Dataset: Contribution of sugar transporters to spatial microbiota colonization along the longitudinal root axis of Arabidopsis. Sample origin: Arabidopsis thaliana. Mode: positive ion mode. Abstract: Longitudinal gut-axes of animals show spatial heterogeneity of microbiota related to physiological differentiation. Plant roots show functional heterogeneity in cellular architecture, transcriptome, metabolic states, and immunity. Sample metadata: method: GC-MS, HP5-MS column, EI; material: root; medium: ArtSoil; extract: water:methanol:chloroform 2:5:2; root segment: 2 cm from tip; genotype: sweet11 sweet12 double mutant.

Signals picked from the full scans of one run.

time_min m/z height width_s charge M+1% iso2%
7.67 88.0 2.1e3 2 - - -
7.67 140.0 1.6e3 2 - - -
7.67 126.0 7.3e3 2 - - -
7.67 146.1 6.7e3 2 - - -
7.67 86.0 5.5e3 2 - - -
7.67 139.0 5.2e3 2 - - -
7.67 104.0 4.3e3 2 - - -
7.67 101.0 3.1e3 2 - - -
7.67 162.0 2.2e3 1 - - -
7.67 139.9 1.4e3 2 - - -
7.68 211.0 1.2e4 1 1 16 9
7.68 225.0 2.3e3 1 1 17 -
7.68 237.0 1.6e3 1 - - -
7.68 253.0 5.2e3 2 1 23 12
7.68 227.0 1.7e3 2 1 18 -
7.71 216.0 1.6e3 2 - - -
7.72 128.0 1.9e3 2 - - -
7.73 71.0 1.9e3 2 - - -
7.73 85.0 1.4e3 2 - - -
7.76 159.0 2.9e3 1 1 18 -
7.78 143.0 3.2e3 2 1 19 -
7.78 145.1 2.2e3 1 - - -
7.80 70.0 3.1e3 2 - - -
7.80 82.0 1.8e3 2 - - -
7.80 112.1 7.7e3 2 1 12 -
7.80 181.0 6.2e3 2 1 12 5
7.82 169.0 3.6e3 1 1 17 -
7.86 131.0 1.0e4 2 - - -
7.86 89.0 2.3e3 2 - - -
7.86 216.1 1.6e3 1 - - -
7.87 145.0 1.5e3 1 - - -
7.92 108.0 4.2e3 1 - - -
7.92 71.0 1.9e3 2 - - -
7.92 120.0 1.6e3 1 - - -
7.92 285.1 1.1e4 1 1 17 6
7.92 72.0 8.9e3 2 - - -
7.92 118.0 5.2e3 2 - - -
7.92 91.0 5.2e3 1 - - -
7.92 116.0 4.7e3 2 - - -
7.92 143.0 3.6e3 2 - - -
7.92 63.0 3.3e3 2 - - -
7.92 88.0 2.5e3 2 - - -
7.92 195.0 2.3e3 1 1 20 -
7.92 86.0 2.2e3 2 - - -
7.92 198.0 2.2e3 1 - - -
7.92 232.0 2.0e3 1 - - -
7.92 146.1 1.7e3 3 - - -
7.92 200.0 1.5e3 2 - - -
7.92 81.0 1.6e3 2 - - -
7.92 120.9 1.6e3 2 - - -
7.92 109.0 1.4e3 2 - - -
7.93 83.1 3.3e3 1 - - -
7.93 96.9 1.6e3 5 - - -
7.93 215.1 8.2e3 1 - - -
7.93 132.0 6.5e3 2 - - -
7.93 216.1 2.4e3 1 - - -
7.93 173.0 1.7e3 1 - - -
7.95 87.0 1.8e3 3 - - -
7.96 133.0 4.7e3 2 - - -
7.96 205.0 1.9e3 2 - - -
7.96 117.0 1.1e4 2 - - -
7.96 249.0 8.8e3 1 1 29 -
7.96 191.0 4.8e3 2 - - -
7.96 251.0 3.7e3 1 1 26 23
7.96 353.0 1.8e3 1 1 37 -
7.96 119.0 1.7e3 2 - - -
7.96 189.0 1.5e3 1 - - -
7.96 278.9 1.4e3 1 - - -
7.96 193.0 2.6e3 1 1 21 -
7.97 156.0 1.1e4 1 1 15 6
7.99 218.1 8.2e3 2 - - -
7.99 100.0 2.5e3 3 - - -
7.99 219.1 2.3e3 1 - - -
8.02 138.9 1.9e3 1 - - -
8.02 170.0 6.3e3 2 - - -
8.02 174.0 2.0e3 1 1 16 -
8.02 170.9 1.6e3 2 - - -
8.03 193.0 4.1e3 1 1 23 9
8.03 87.0 2.2e3 2 - - -
8.03 128.0 2.0e3 2 - - -
8.07 221.0 4.1e3 1 1 27 15
8.07 191.0 3.2e3 2 - - -
8.07 98.0 1.6e3 2 - - -
8.08 97.0 1.8e3 2 - - -
8.08 227.1 4.9e3 2 1 27 11
8.09 217.1 3.0e3 1 1 25 18
8.09 255.0 1.7e3 1 1 14 -
8.10 211.0 4.5e3 1 - - -
8.14 180.0 5.3e3 1 - - -
8.14 322.0 2.5e3 1 - - -
8.15 379.1 3.3e3 1 1 24 -
8.16 176.9 1.7e3 1 - - -
8.16 249.0 1.1e4 1 1 29 -
8.16 99.0 8.4e3 2 - - -
8.16 133.0 7.3e3 2 - - -
8.16 117.0 5.4e3 2 - - -
8.16 251.0 4.2e3 1 1 25 -
8.16 193.0 3.1e3 2 - - -
8.16 204.0 1.9e3 2 - - -
8.16 373.1 1.7e3 1 1 25 -
8.16 279.0 1.6e3 1 - - -
8.16 119.0 1.6e3 2 - - -
8.16 146.1 6.4e3 1 - - -
8.16 132.0 3.8e3 2 - - -
8.16 87.0 3.5e3 2 - - -
8.16 205.0 3.3e3 2 - - -
8.16 186.0 2.5e3 2 - - -
8.16 353.1 2.1e3 1 - - -
8.16 71.0 1.7e3 2 - - -
8.17 100.0 3.4e3 2 - - -
8.17 64.0 2.1e3 1 - - -
8.17 135.0 3.3e3 3 - - -
8.19 145.0 1.6e3 2 - - -
8.19 146.0 1.5e3 2 - - -
8.21 85.0 1.7e3 2 - - -
8.22 221.1 1.2e4 1 1 27 14
8.22 279.1 1.9e3 1 1 31 -
8.24 157.0 1.4e3 1 - - -
8.24 97.0 1.5e3 3 - - -
8.25 139.0 1.4e3 1 - - -
8.25 146.0 1.5e3 2 - - -
8.26 248.0 1.8e3 2 - - -
8.27 66.0 8.5e3 2 - - -
8.27 191.0 4.9e3 2 1 18 -
8.27 103.0 1.1e4 1 1 12 -
8.27 101.0 7.4e3 1 1 14 -
8.27 88.0 3.4e3 1 - - -
8.27 145.0 2.5e3 1 - - -
8.27 61.0 2.3e3 2 - - -
8.27 235.0 1.4e3 1 1 26 17
8.28 100.0 5.2e3 2 - - -
8.28 89.0 3.3e3 2 - - -
8.28 95.0 2.0e3 2 - - -
8.28 87.0 1.6e3 2 - - -
8.28 115.1 2.7e3 2 - - -
8.28 205.0 2.4e3 2 1 23 -
8.29 265.0 1.4e3 1 - - -
8.29 201.1 1.7e3 1 - - -
8.32 194.0 6.2e3 1 - - -
8.32 193.0 1.7e3 2 - - -
8.32 228.0 2.4e3 2 - - -
8.32 89.4 1.8e3 1 - - -
8.32 195.0 1.6e3 2 - - -
8.32 229.0 1.4e3 1 1 26 -
8.33 336.0 1.2e4 1 1 24 10
8.33 227.0 3.6e3 1 - - -
8.33 211.0 2.8e3 2 - - -
8.33 242.0 2.3e3 2 - - -
8.33 225.1 2.2e3 1 - - -
8.33 241.0 5.8e3 1 - - -
8.36 117.0 4.2e3 2 - - -
8.36 144.0 2.2e3 2 - - -
8.37 217.1 4.2e3 2 1 19 15
8.37 146.1 1.6e3 3 - - -
8.39 326.8 1.5e3 1 1 33 -
8.41 209.0 1.9e3 2 - - -
8.42 175.1 7.1e3 1 1 18 -
8.42 190.0 2.3e3 2 - - -
8.44 113.0 2.3e3 2 - - -
8.45 116.0 5.3e3 2 - - -
8.46 132.0 1.1e4 2 - - -
8.46 146.1 2.4e3 2 - - -
8.46 105.0 1.6e3 2 - - -
8.46 129.0 7.9e3 2 - - -
8.46 145.0 4.8e3 1 - - -
8.46 61.0 2.5e3 2 - - -
8.46 157.0 2.4e3 2 - - -
8.46 67.0 2.4e3 2 - - -
8.46 85.0 2.0e3 2 - - -
8.46 173.0 1.9e3 1 - - -
8.46 159.0 1.8e3 1 - - -
8.46 143.0 1.4e3 3 - - -
8.46 109.0 1.5e3 2 - - -
8.48 228.0 1.2e4 1 - - -
8.48 229.0 7.4e3 1 1 23 12
8.48 314.0 6.0e3 1 1 29 13
8.48 406.1 5.3e3 2 1 42 21
8.48 110.0 5.1e3 2 1 13 -
8.48 191.0 2.4e3 2 - - -
8.48 88.0 2.1e3 2 - - -
8.48 352.1 2.9e3 1 1 35 21
8.48 125.1 2.5e3 2 - - -
8.49 98.0 3.1e3 2 - - -
8.49 70.0 2.8e3 2 - - -
8.49 211.1 2.7e3 2 1 20 -
8.50 115.0 2.0e3 2 - - -
8.50 97.0 1.6e3 5 - - -
8.50 171.1 3.8e3 2 1 16 -
8.52 186.0 1.9e3 2 - - -
8.52 215.1 1.5e3 1 - - -
8.57 86.0 5.5e3 1 - - -
8.57 100.0 6.3e3 1 - - -
8.57 128.0 2.4e3 2 - - -
8.57 262.1 2.0e3 2 - - -
8.58 259.0 3.8e3 1 1 27 16
8.58 189.0 1.8e3 2 - - -
8.58 181.0 1.4e3 2 - - -
8.58 180.0 3.4e3 2 - - -
8.58 182.0 2.5e3 1 - - -
8.61 201.1 2.3e3 2 1 15 -
